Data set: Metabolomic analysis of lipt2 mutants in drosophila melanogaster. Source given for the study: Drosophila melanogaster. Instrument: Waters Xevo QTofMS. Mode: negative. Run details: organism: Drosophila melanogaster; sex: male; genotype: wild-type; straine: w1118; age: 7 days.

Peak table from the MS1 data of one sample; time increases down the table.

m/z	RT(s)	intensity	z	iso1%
128.959	590	3.4e1	-	-
182.989	598	6.9e1	-	-
112.985	598	5.2e1	-	-
129.091	599	6.2e1	-	-
173.080	600	3.7e1	-	-
173.084	600	4.1e1	-	-
181.068	603	3.2e1	-	-
143.034	604	3.6e1	-	-
462.065	606	5.9e1	-	-
217.003	612	4.4e1	-	-
132.950	617	3.7e1	-	-
132.947	620	3.3e1	-	-
128.960	623	3.6e1	-	-
154.087	632	5.9e1	-	-
175.098	643	6.7e1	1	9
158.990	649	4.7e1	-	-
228.126	655	4.9e1	-	-
165.019	656	1.2e2	-	-
272.114	656	4.3e1	-	-
128.957	656	3.3e1	-	-
121.029	657	3.2e1	-	-
112.987	658	3.2e1	-	-
238.891	661	8.1e1	-	-
130.948	661	3.3e1	-	-
132.946	664	3.9e1	-	-
129.057	666	3.5e1	-	-
155.070	667	2.9e2	-	-
111.081	667	9.5e1	1	14
244.154	667	6.3e1	-	-
282.130	667	3.2e1	-	-
280.133	668	8.6e1	-	-
112.985	671	3.3e1	-	-
195.813	682	3.9e1	-	-
142.977	684	1.0e2	-	-
181.070	684	3.7e1	-	-
72.945	685	3.5e1	-	-
130.946	686	3.4e1	-	-
157.086	688	2.7e2	1	12
170.082	688	1.2e2	-	-
505.989	691	3.4e2	-	-
197.811	691	9.0e1	-	-
543.946	691	7.4e1	-	-
199.807	691	4.8e1	-	-
70.947	692	4.3e1	-	-
100.935	692	3.2e1	-	-
158.989	696	4.8e1	-	-
157.993	697	3.5e1	-	-
128.959	700	3.8e1	-	-
170.081	703	7.3e1	-	-
158.988	708	4.6e1	-	-
181.072	710	3.4e1	-	-
156.990	712	4.4e2	-	-
203.126	716	1.3e2	-	-
158.991	717	4.3e1	-	-
217.049	719	3.3e1	-	-
815.425	721	4.7e1	-	-
155.070	724	3.7e1	-	-
59.015	727	1.8e2	-	-
158.989	727	5.1e1	-	-
240.122	727	4.4e1	-	-
170.083	728	9.3e1	-	-
288.106	728	6.4e1	-	-
192.068	731	4.4e1	-	-
198.113	743	5.7e1	-	-
181.070	746	3.2e1	-	-
766.109	747	1.0e2	-	-
130.944	749	3.3e1	-	-
135.044	755	4.0e2	1	10
887.888	761	3.9e1	-	-
101.026	763	5.6e1	-	-
155.071	766	4.7e1	-	-
158.990	766	4.9e1	-	-
128.959	773	4.1e1	-	-
128.958	778	4.0e1	-	-
235.065	783	4.4e1	-	-
186.115	784	4.3e1	-	-
240.123	787	3.2e1	-	-
171.102	789	7.9e1	-	-
212.979	791	4.3e2	-	-
168.989	791	4.1e2	1	5
158.989	801	4.5e1	-	-
163.074	804	1.9e2	-	-
159.103	809	2.4e2	1	12
181.070	810	3.6e1	-	-
229.146	812	5.0e1	-	-
191.035	813	5.6e1	-	-
142.975	822	1.4e2	-	-
158.989	826	4.2e1	-	-
128.959	829	4.6e1	-	-
127.001	831	1.3e2	-	-
128.958	831	4.8e1	-	-
141.016	834	3.5e2	-	-
373.267	840	7.6e1	-	-
397.308	840	6.3e1	1	24
375.260	840	4.2e1	-	-
383.290	841	3.8e1	-	-
264.136	842	6.6e1	-	-
274.164	843	4.8e1	-	-
156.100	843	4.4e1	-	-
264.140	843	5.3e1	-	-
